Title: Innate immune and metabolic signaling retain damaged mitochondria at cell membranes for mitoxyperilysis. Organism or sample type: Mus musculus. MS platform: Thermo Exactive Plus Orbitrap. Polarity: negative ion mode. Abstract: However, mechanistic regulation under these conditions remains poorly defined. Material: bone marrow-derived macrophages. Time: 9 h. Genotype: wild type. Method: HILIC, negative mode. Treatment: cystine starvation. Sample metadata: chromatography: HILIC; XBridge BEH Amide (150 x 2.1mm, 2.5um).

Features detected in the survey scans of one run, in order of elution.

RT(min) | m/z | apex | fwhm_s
15.91 | 867.0258 | 8.4e5 | 25
15.91 | 167.0211 | 8.3e5 | 12
15.91 | 826.0238 | 7.7e5 | 23
15.91 | 774.0039 | 7.7e5 | 27
15.91 | 783.0292 | 4.7e5 | 27
15.91 | 693.9967 | 4.5e5 | 18
15.91 | 304.1510 | 3.9e5 | 7
15.91 | 897.5034 | 3.1e5 | 25
15.91 | 140.9727 | 2.8e5 | 54
15.91 | 231.9783 | 2.5e5 | 21
15.91 | 756.0442 | 2.3e5 | 21
15.91 | 215.0327 | 2.1e5 | 12
15.91 | 691.1899 | 1.7e5 | 23
15.91 | 882.0563 | 1.0e5 | 21
15.91 | 141.0395 | 9.0e4 | 45
15.91 | 85.5945 | 8.6e4 | 23
15.91 | 806.9999 | 8.1e4 | 32
15.91 | 394.9862 | 8.1e4 | 41
15.91 | 378.0218 | 8.0e4 | 16
15.91 | 374.0055 | 7.7e4 | 23
15.95 | 480.9842 | 8.1e5 | 23
15.95 | 724.9964 | 2.4e5 | 23
15.95 | 140.9822 | 7.6e4 | 16
15.95 | 72.0722 | 5.8e4 | 16
15.99 | 367.0614 | 9.9e5 | 12
15.99 | 213.0377 | 5.0e5 | 12
15.99 | 482.9798 | 3.7e5 | 18
15.99 | 185.1118 | 2.1e5 | 16
15.99 | 345.0795 | 1.6e5 | 9
15.99 | 141.0508 | 1.5e5 | 45
15.99 | 313.9815 | 1.4e5 | 18
16.03 | 381.1255 | 1.0e6 | 9
16.03 | 219.0808 | 9.6e5 | 9
16.03 | 463.1278 | 7.7e5 | 9
16.03 | 881.0531 | 7.1e5 | 27
16.03 | 718.0486 | 5.9e5 | 30
16.03 | 545.1310 | 3.8e5 | 9
16.03 | 141.0346 | 2.8e5 | 14
16.03 | 744.0187 | 2.7e5 | 18
16.03 | 140.9735 | 2.4e5 | 21
16.03 | 316.9789 | 2.4e5 | 18
16.03 | 144.0246 | 1.9e5 | 25
16.03 | 140.0086 | 1.8e5 | 16
16.03 | 400.9772 | 8.2e4 | 25
16.07 | 879.5502 | 6.9e5 | 25
16.07 | 327.0463 | 6.8e5 | 9
16.07 | 390.0334 | 4.7e5 | 54
16.07 | 82.0031 | 3.4e5 | 16
16.07 | 398.9817 | 3.2e5 | 21
16.07 | 141.0000 | 3.1e5 | 11
16.07 | 119.0169 | 3.0e5 | 32
16.07 | 456.0168 | 2.9e5 | 34
16.07 | 62.1864 | 2.8e5 | 32
16.07 | 141.0606 | 2.7e5 | 18
16.07 | 644.9926 | 2.6e5 | 14
16.07 | 97.0268 | 2.4e5 | 23
16.07 | 236.9712 | 2.4e5 | 23
16.07 | 401.0416 | 2.1e5 | 23
16.07 | 65.0839 | 1.6e5 | 21
16.07 | 896.5068 | 9.3e4 | 23
16.07 | 67.6219 | 9.1e4 | 23
16.07 | 64.8076 | 5.1e4 | 9
16.11 | 235.0757 | 7.0e5 | 13
16.11 | 317.0789 | 5.6e5 | 9
16.11 | 140.9929 | 1.2e5 | 21
16.18 | 461.0530 | 1.0e6 | 11
16.18 | 813.1198 | 8.7e5 | 9
16.18 | 625.0609 | 6.7e5 | 13
16.18 | 91.6331 | 6.1e5 | 11
16.18 | 869.0759 | 5.9e5 | 13
16.22 | 237.1297 | 8.6e5 | 11
16.22 | 81.9525 | 7.2e5 | 7
16.22 | 240.0838 | 4.6e5 | 9
16.22 | 231.9783 | 3.8e5 | 11
16.22 | 129.0921 | 8.6e4 | 20
16.25 | 68.3866 | 1.1e6 | 9
16.25 | 322.0692 | 1.1e6 | 9
16.25 | 387.0818 | 9.4e5 | 9
16.25 | 543.0555 | 6.3e5 | 13
16.25 | 719.1397 | 6.0e5 | 9
16.25 | 106.9804 | 5.5e5 | 9
16.25 | 379.0501 | 5.0e5 | 11
16.29 | 649.1035 | 9.4e5 | 11
16.29 | 351.1150 | 6.3e5 | 13
16.33 | 230.9798 | 1.7e5 | 9
16.36 | 251.1035 | 9.2e5 | 9
16.36 | 276.1022 | 6.6e5 | 9
16.36 | 141.0351 | 3.8e5 | 9
16.36 | 141.0608 | 3.1e5 | 18
16.36 | 198.0747 | 1.9e5 | 14
16.36 | 181.0717 | 1.6e5 | 23
16.36 | 65.0825 | 7.4e4 | 39
16.40 | 692.9930 | 1.1e6 | 41
16.40 | 253.0862 | 7.7e5 | 9
16.40 | 472.0362 | 7.4e5 | 94
16.40 | 287.0681 | 6.5e5 | 9
16.40 | 234.9757 | 6.1e5 | 66
16.40 | 826.0235 | 5.3e5 | 32
16.40 | 140.9991 | 3.9e5 | 21
16.40 | 447.9853 | 2.3e5 | 25
